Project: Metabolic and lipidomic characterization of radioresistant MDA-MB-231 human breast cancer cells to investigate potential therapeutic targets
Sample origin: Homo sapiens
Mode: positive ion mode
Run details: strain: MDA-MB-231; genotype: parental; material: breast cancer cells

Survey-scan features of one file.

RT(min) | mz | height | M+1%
1.20 | 594.9 | 4.5e4 | -
1.21 | 578.8 | 3.5e4 | -
1.21 | 820.4 | 3.5e4 | -
1.21 | 789.2 | 4.3e4 | -
1.21 | 732.6 | 5.3e4 | -
1.21 | 563.2 | 3.8e4 | -
1.22 | 803.8 | 6.7e4 | -
1.22 | 720.4 | 3.8e4 | -
1.22 | 760.5 | 1.2e5 | -
1.22 | 787.0 | 1.1e5 | 66
1.23 | 1012.4 | 8.0e4 | -
1.23 | 819.0 | 6.2e4 | -
1.23 | 733.5 | 3.6e4 | -
1.23 | 1011.8 | 9.2e4 | -
1.23 | 801.8 | 5.4e4 | -
1.24 | 1011.3 | 1.0e5 | -
1.24 | 801.1 | 6.7e4 | -
1.24 | 761.7 | 5.0e4 | -
1.24 | 800.3 | 4.2e4 | -
1.24 | 819.9 | 3.7e4 | -
1.24 | 594.3 | 3.6e4 | -
1.25 | 789.4 | 3.4e4 | -
1.25 | 594.8 | 4.6e4 | -
1.25 | 818.8 | 6.0e4 | -
1.25 | 611.2 | 3.8e4 | -
1.25 | 609.9 | 3.7e4 | -
1.26 | 802.6 | 7.9e4 | -
1.26 | 785.8 | 3.7e4 | -
1.26 | 1011.5 | 9.6e4 | -
1.26 | 1012.1 | 6.9e4 | -
1.26 | 1010.3 | 3.9e4 | -
1.26 | 804.2 | 5.9e4 | -
1.26 | 611.0 | 4.8e4 | -
1.27 | 787.2 | 9.4e4 | 80
1.27 | 578.7 | 3.6e4 | -
1.27 | 758.6 | 4.2e4 | -
1.27 | 1011.2 | 1.1e5 | 82
1.27 | 609.0 | 3.5e4 | -
1.27 | 1011.6 | 1.1e5 | -
1.27 | 761.8 | 4.7e4 | -
1.27 | 609.0 | 3.5e4 | -
1.28 | 1011.1 | 1.2e5 | -
1.28 | 803.8 | 5.6e4 | -
1.28 | 819.3 | 5.2e4 | -
1.28 | 610.6 | 4.4e4 | -
1.28 | 788.2 | 5.5e4 | -
1.28 | 563.2 | 3.5e4 | 45
1.29 | 506.6 | 1.2e5 | -
1.29 | 594.9 | 4.3e4 | -
1.30 | 1012.0 | 7.5e4 | -
1.30 | 801.9 | 5.8e4 | -
1.30 | 785.7 | 3.5e4 | -
1.30 | 819.1 | 6.3e4 | 69
1.30 | 594.6 | 4.2e4 | -
1.30 | 1010.6 | 5.5e4 | -
1.31 | 800.6 | 6.3e4 | -
1.31 | 507.6 | 5.6e4 | -
1.31 | 787.6 | 7.8e4 | -
1.31 | 732.5 | 5.1e4 | -
1.31 | 720.4 | 4.2e4 | -
1.31 | 563.2 | 3.8e4 | -
1.31 | 800.1 | 3.8e4 | -
1.31 | 758.8 | 4.0e4 | -
1.32 | 734.5 | 3.9e4 | -
1.32 | 761.1 | 5.4e4 | -
1.32 | 789.0 | 4.5e4 | -
1.32 | 803.2 | 9.0e4 | -
1.32 | 610.7 | 4.2e4 | -
1.33 | 1011.4 | 1.1e5 | -
1.33 | 592.9 | 3.5e4 | -
1.33 | 818.3 | 3.6e4 | -
1.33 | 758.6 | 3.9e4 | -
1.33 | 789.3 | 3.7e4 | -
1.34 | 732.5 | 5.5e4 | 64
1.34 | 804.3 | 5.1e4 | -
1.34 | 818.4 | 4.3e4 | -
1.35 | 786.6 | 1.0e5 | -
1.35 | 801.1 | 7.0e4 | -
1.35 | 804.5 | 4.1e4 | -
1.35 | 720.4 | 3.9e4 | -
1.35 | 819.6 | 4.8e4 | -
1.35 | 1012.5 | 8.7e4 | -
1.36 | 506.6 | 1.3e5 | -
1.36 | 820.0 | 4.4e4 | -
1.36 | 1010.3 | 3.6e4 | -
1.36 | 787.0 | 1.0e5 | -
1.36 | 760.5 | 9.8e4 | -
1.36 | 802.7 | 9.0e4 | -
1.36 | 788.6 | 5.3e4 | -
1.36 | 1010.9 | 9.7e4 | -
1.36 | 818.7 | 5.5e4 | -
1.37 | 761.7 | 4.9e4 | -
1.37 | 800.7 | 7.0e4 | -
1.37 | 507.6 | 5.3e4 | -
1.37 | 611.2 | 3.5e4 | -
1.37 | 802.9 | 9.2e4 | 72
1.38 | 1013.6 | 4.0e4 | -
1.39 | 1010.3 | 4.1e4 | -
1.39 | 746.5 | 3.5e4 | 55
1.39 | 1011.1 | 1.1e5 | -
1.39 | 732.5 | 5.8e4 | -
1.39 | 804.4 | 4.0e4 | -
1.40 | 801.3 | 6.4e4 | -
1.40 | 593.0 | 3.7e4 | -
1.40 | 788.4 | 7.2e4 | -
1.40 | 802.5 | 9.0e4 | -
1.40 | 1011.5 | 1.1e5 | -
1.40 | 788.1 | 6.5e4 | -
1.40 | 760.1 | 5.5e4 | -
1.40 | 746.5 | 3.6e4 | 42
1.40 | 608.6 | 3.8e4 | -
1.41 | 788.7 | 4.3e4 | -
1.41 | 1010.4 | 3.9e4 | -
1.41 | 761.6 | 5.8e4 | 57
1.41 | 800.3 | 5.0e4 | -
1.41 | 761.2 | 4.2e4 | -
1.41 | 594.5 | 3.6e4 | -
1.41 | 577.0 | 3.5e4 | -
1.41 | 1012.4 | 8.3e4 | -
1.41 | 804.2 | 4.7e4 | 57
1.41 | 819.6 | 4.6e4 | -
1.41 | 594.7 | 4.2e4 | -
1.42 | 1012.8 | 7.7e4 | -
1.42 | 786.7 | 1.0e5 | -
1.42 | 760.5 | 9.7e4 | 59
1.42 | 563.1 | 3.7e4 | -
1.42 | 803.2 | 9.3e4 | -
1.42 | 1010.7 | 5.4e4 | -
1.42 | 819.0 | 6.4e4 | -
1.42 | 818.4 | 4.9e4 | -
1.43 | 786.2 | 4.6e4 | -
1.44 | 507.6 | 5.3e4 | -
1.44 | 595.1 | 4.1e4 | 59
1.44 | 803.8 | 6.8e4 | -
1.44 | 610.9 | 4.5e4 | -
1.44 | 720.2 | 4.0e4 | -
1.44 | 1012.2 | 8.2e4 | 54
1.44 | 801.5 | 6.5e4 | -
1.44 | 800.0 | 3.7e4 | -
1.45 | 610.4 | 4.3e4 | -
1.45 | 820.0 | 4.0e4 | -
1.45 | 760.6 | 9.3e4 | -
1.45 | 720.4 | 4.0e4 | 41
1.46 | 800.9 | 7.0e4 | -
1.46 | 788.4 | 4.7e4 | -
1.46 | 787.8 | 7.0e4 | -
1.46 | 1010.7 | 4.8e4 | -
1.46 | 805.0 | 3.6e4 | -
1.46 | 817.9 | 3.5e4 | -
1.47 | 760.5 | 9.5e4 | -
1.47 | 578.7 | 3.5e4 | -
1.47 | 788.1 | 5.8e4 | -
1.47 | 610.0 | 3.5e4 | -
1.47 | 1011.2 | 9.3e4 | -
1.47 | 1013.3 | 5.6e4 | -
1.48 | 784.5 | 3.6e4 | -
1.48 | 803.0 | 9.3e4 | -
1.48 | 802.5 | 6.7e4 | -
1.48 | 788.4 | 5.9e4 | -
1.48 | 761.2 | 4.0e4 | -
1.48 | 578.5 | 3.5e4 | -
1.48 | 804.2 | 5.4e4 | -
1.48 | 759.0 | 3.8e4 | -
1.49 | 1011.6 | 1.0e5 | -
1.49 | 507.7 | 5.3e4 | -
1.49 | 819.0 | 6.3e4 | -
1.49 | 758.4 | 4.0e4 | -
1.49 | 800.9 | 7.1e4 | -
1.49 | 1011.1 | 1.0e5 | -
1.50 | 803.8 | 7.8e4 | -
1.50 | 1012.6 | 7.0e4 | -
1.50 | 720.4 | 3.8e4 | -
1.50 | 563.1 | 3.5e4 | -
1.50 | 818.7 | 5.5e4 | -
1.50 | 786.0 | 3.8e4 | -
1.50 | 1011.9 | 8.5e4 | -
1.50 | 1010.6 | 6.3e4 | -
1.50 | 609.0 | 3.8e4 | -
1.50 | 610.7 | 3.5e4 | -
1.51 | 787.2 | 1.0e5 | -
1.51 | 1009.3 | 4.1e4 | 89
1.52 | 800.6 | 5.4e4 | -
1.52 | 786.1 | 6.2e4 | -
1.52 | 563.1 | 4.1e4 | -
1.52 | 1013.8 | 4.1e4 | -
1.53 | 803.4 | 7.2e4 | -
1.53 | 818.8 | 6.3e4 | -
1.53 | 788.7 | 5.2e4 | -
1.53 | 818.2 | 4.1e4 | -
1.53 | 802.5 | 8.2e4 | -
1.53 | 1013.4 | 5.2e4 | -
1.53 | 820.5 | 3.6e4 | 40
1.54 | 720.4 | 4.6e4 | -
1.54 | 732.6 | 6.1e4 | -
1.54 | 1012.0 | 6.9e4 | -
1.54 | 1011.3 | 1.1e5 | 93
1.54 | 732.5 | 5.4e4 | -
1.54 | 594.7 | 5.0e4 | -
1.54 | 608.5 | 4.3e4 | -
1.54 | 799.9 | 3.6e4 | -
1.55 | 801.2 | 6.6e4 | -
1.55 | 1013.2 | 4.9e4 | -
1.55 | 786.7 | 1.0e5 | -
1.55 | 788.6 | 5.2e4 | -
1.55 | 595.2 | 3.4e4 | -
1.55 | 761.7 | 5.0e4 | -
1.56 | 803.4 | 8.4e4 | -
1.56 | 787.9 | 6.4e4 | -
1.56 | 803.0 | 9.7e4 | -
1.56 | 734.5 | 3.5e4 | -
1.56 | 761.5 | 5.5e4 | 44
1.57 | 506.6 | 1.3e5 | 39
1.57 | 1010.7 | 6.1e4 | -
1.57 | 592.9 | 4.4e4 | -
1.57 | 746.4 | 4.2e4 | -
1.57 | 760.5 | 1.0e5 | 48
1.57 | 819.9 | 4.3e4 | -
1.58 | 803.3 | 7.6e4 | -
1.58 | 1012.9 | 5.3e4 | -
1.58 | 804.6 | 3.8e4 | -
1.59 | 819.0 | 6.0e4 | -
1.59 | 800.6 | 5.1e4 | -
1.59 | 1013.2 | 5.1e4 | 47
1.59 | 732.5 | 5.9e4 | -
1.59 | 801.9 | 6.0e4 | -
1.60 | 801.6 | 4.8e4 | -
1.60 | 820.1 | 4.2e4 | -
1.60 | 1010.2 | 3.8e4 | -
1.60 | 609.0 | 4.2e4 | 63
1.60 | 610.5 | 3.9e4 | -
1.60 | 786.8 | 1.2e5 | -
1.61 | 803.0 | 9.1e4 | -
1.61 | 801.0 | 6.7e4 | -
1.61 | 1010.6 | 4.8e4 | -
1.61 | 818.9 | 6.3e4 | -
1.61 | 784.6 | 3.7e4 | -
1.61 | 1011.3 | 1.1e5 | -
1.61 | 732.7 | 6.1e4 | -
1.61 | 818.1 | 3.7e4 | -
1.61 | 788.3 | 7.0e4 | -
1.62 | 800.8 | 6.5e4 | -
1.62 | 594.8 | 4.6e4 | -
1.62 | 802.6 | 7.5e4 | -
1.63 | 1011.6 | 1.0e5 | -
1.63 | 804.2 | 5.8e4 | -
1.63 | 800.5 | 5.1e4 | -
1.63 | 1010.7 | 5.3e4 | -
1.63 | 820.3 | 4.4e4 | -
1.63 | 578.7 | 3.9e4 | -
1.63 | 784.9 | 3.5e4 | -
1.63 | 787.4 | 9.8e4 | -
1.64 | 720.4 | 3.9e4 | -
1.64 | 818.3 | 3.8e4 | -
1.64 | 758.5 | 3.7e4 | -
1.64 | 761.8 | 4.6e4 | -
1.65 | 818.5 | 5.9e4 | -
1.65 | 563.2 | 3.6e4 | -
1.65 | 786.3 | 7.4e4 | -
1.65 | 732.5 | 6.4e4 | -
1.65 | 610.9 | 4.7e4 | 60
1.65 | 819.9 | 4.0e4 | -
1.65 | 801.4 | 5.8e4 | -
1.66 | 507.6 | 5.3e4 | -
1.66 | 788.8 | 5.4e4 | -
1.66 | 761.3 | 5.0e4 | -
1.66 | 819.2 | 6.6e4 | -
1.66 | 1010.6 | 5.7e4 | -
1.66 | 761.5 | 5.7e4 | -
1.67 | 788.9 | 4.3e4 | -
1.67 | 760.7 | 8.3e4 | -
1.67 | 802.5 | 7.8e4 | -
1.67 | 608.7 | 3.5e4 | -
1.67 | 800.5 | 4.9e4 | -
1.67 | 595.1 | 3.7e4 | -
1.68 | 563.1 | 3.9e4 | -
1.68 | 801.0 | 6.8e4 | -
1.69 | 1012.1 | 7.1e4 | -
1.69 | 787.3 | 1.1e5 | 49
1.69 | 720.5 | 4.1e4 | -
1.69 | 804.4 | 4.6e4 | -
1.70 | 578.8 | 3.9e4 | -
1.70 | 592.8 | 3.6e4 | -
1.70 | 610.2 | 4.0e4 | -
1.70 | 532.1 | 3.4e4 | -
1.70 | 819.1 | 6.3e4 | -
1.70 | 761.4 | 5.4e4 | 52
1.71 | 507.7 | 5.7e4 | -
1.71 | 1010.6 | 5.2e4 | -
1.71 | 592.8 | 3.6e4 | -
1.71 | 1011.7 | 8.7e4 | -
1.71 | 758.6 | 3.9e4 | -
1.72 | 1012.4 | 7.1e4 | -
1.72 | 788.6 | 5.7e4 | 57
1.72 | 800.3 | 3.9e4 | -
1.72 | 760.6 | 9.7e4 | -
1.72 | 610.9 | 4.3e4 | -
1.72 | 761.9 | 3.8e4 | -
1.72 | 818.7 | 6.6e4 | -
1.73 | 609.0 | 3.5e4 | -
1.73 | 1013.0 | 4.9e4 | -
1.73 | 800.8 | 7.2e4 | -
1.73 | 800.2 | 4.5e4 | -
1.73 | 789.2 | 3.8e4 | 44
1.73 | 563.1 | 3.6e4 | -
1.73 | 802.7 | 8.3e4 | -
1.73 | 732.5 | 5.8e4 | -
1.74 | 803.1 | 9.3e4 | -
1.74 | 758.6 | 3.9e4 | -
1.74 | 802.4 | 6.2e4 | -
1.75 | 1010.5 | 4.1e4 | -
1.76 | 788.0 | 8.1e4 | -
1.76 | 819.8 | 4.8e4 | -
1.76 | 594.3 | 4.3e4 | -
1.76 | 804.4 | 4.8e4 | -
1.76 | 610.8 | 4.2e4 | -
1.76 | 507.6 | 4.8e4 | 48
1.77 | 786.2 | 6.6e4 | -
1.77 | 761.8 | 3.6e4 | -
1.77 | 800.5 | 5.6e4 | -
1.78 | 787.7 | 7.9e4 | -
1.78 | 760.6 | 9.5e4 | -
1.78 | 720.4 | 4.3e4 | -
1.78 | 786.7 | 1.1e5 | -
1.78 | 803.4 | 6.9e4 | -
1.78 | 801.2 | 6.3e4 | -
1.78 | 784.8 | 3.6e4 | -
1.79 | 802.1 | 5.3e4 | -
1.79 | 1013.0 | 5.2e4 | -
1.79 | 761.5 | 5.0e4 | 53
1.80 | 802.5 | 7.6e4 | -
1.80 | 1011.3 | 1.1e5 | 72
1.80 | 507.6 | 4.9e4 | -
1.80 | 787.3 | 9.3e4 | -
1.80 | 732.5 | 5.2e4 | -
1.80 | 789.0 | 4.3e4 | -
1.81 | 818.7 | 6.1e4 | 66
1.81 | 759.5 | 3.5e4 | -
1.81 | 784.7 | 3.9e4 | -
1.81 | 802.5 | 7.5e4 | -
1.81 | 802.1 | 5.3e4 | -
1.81 | 720.4 | 4.2e4 | -
1.81 | 758.6 | 4.1e4 | -
1.82 | 507.6 | 5.0e4 | -
1.82 | 608.8 | 3.6e4 | -
1.82 | 819.2 | 6.0e4 | -
1.82 | 1010.6 | 4.2e4 | -
1.82 | 786.9 | 1.0e5 | -
1.82 | 803.1 | 9.4e4 | -
1.82 | 563.1 | 3.7e4 | -
1.83 | 611.1 | 4.5e4 | -
1.83 | 609.0 | 3.7e4 | -
1.83 | 506.6 | 1.3e5 | 40
1.84 | 788.3 | 5.9e4 | -
1.84 | 820.0 | 4.2e4 | -
1.84 | 720.4 | 4.0e4 | 62
1.84 | 761.5 | 5.0e4 | 52
1.85 | 1011.4 | 1.0e5 | -
1.85 | 732.5 | 5.8e4 | -
1.85 | 818.1 | 3.6e4 | -
1.85 | 594.9 | 4.5e4 | -
1.86 | 1012.3 | 7.2e4 | 57
1.86 | 610.7 | 4.8e4 | -
1.86 | 592.9 | 3.7e4 | -
1.87 | 759.1 | 3.6e4 | -
1.87 | 1009.2 | 3.8e4 | -
1.87 | 784.6 | 3.6e4 | -
1.87 | 506.6 | 1.2e5 | -
1.87 | 608.9 | 3.6e4 | -
1.88 | 761.4 | 5.6e4 | -
1.88 | 802.0 | 5.3e4 | -
1.88 | 593.0 | 3.5e4 | -
1.88 | 507.6 | 5.8e4 | -
1.88 | 819.1 | 6.0e4 | -
1.89 | 1010.3 | 4.1e4 | -
1.89 | 786.6 | 8.0e4 | -
1.89 | 611.1 | 3.9e4 | -
1.90 | 787.0 | 1.0e5 | -
1.90 | 720.4 | 3.9e4 | -
1.90 | 803.0 | 1.1e5 | -
1.90 | 1013.2 | 6.2e4 | -
1.90 | 801.6 | 6.0e4 | -
1.90 | 788.6 | 5.0e4 | -
1.91 | 732.9 | 3.7e4 | -
1.91 | 761.7 | 5.1e4 | -
1.92 | 761.5 | 5.6e4 | -
1.92 | 804.2 | 4.8e4 | -
1.92 | 1011.4 | 1.1e5 | -
1.92 | 802.6 | 7.6e4 | -
1.92 | 732.5 | 5.2e4 | -
1.92 | 1013.3 | 5.1e4 | -
1.94 | 1012.3 | 7.9e4 | -
1.94 | 1010.6 | 4.9e4 | -
1.94 | 1011.0 | 9.2e4 | -
1.94 | 609.0 | 4.0e4 | -
1.95 | 594.8 | 4.1e4 | -
1.95 | 818.6 | 5.0e4 | -
1.95 | 507.5 | 5.5e4 | -
1.96 | 761.7 | 4.9e4 | -
1.97 | 1011.7 | 8.6e4 | -
1.98 | 761.2 | 6.3e4 | -
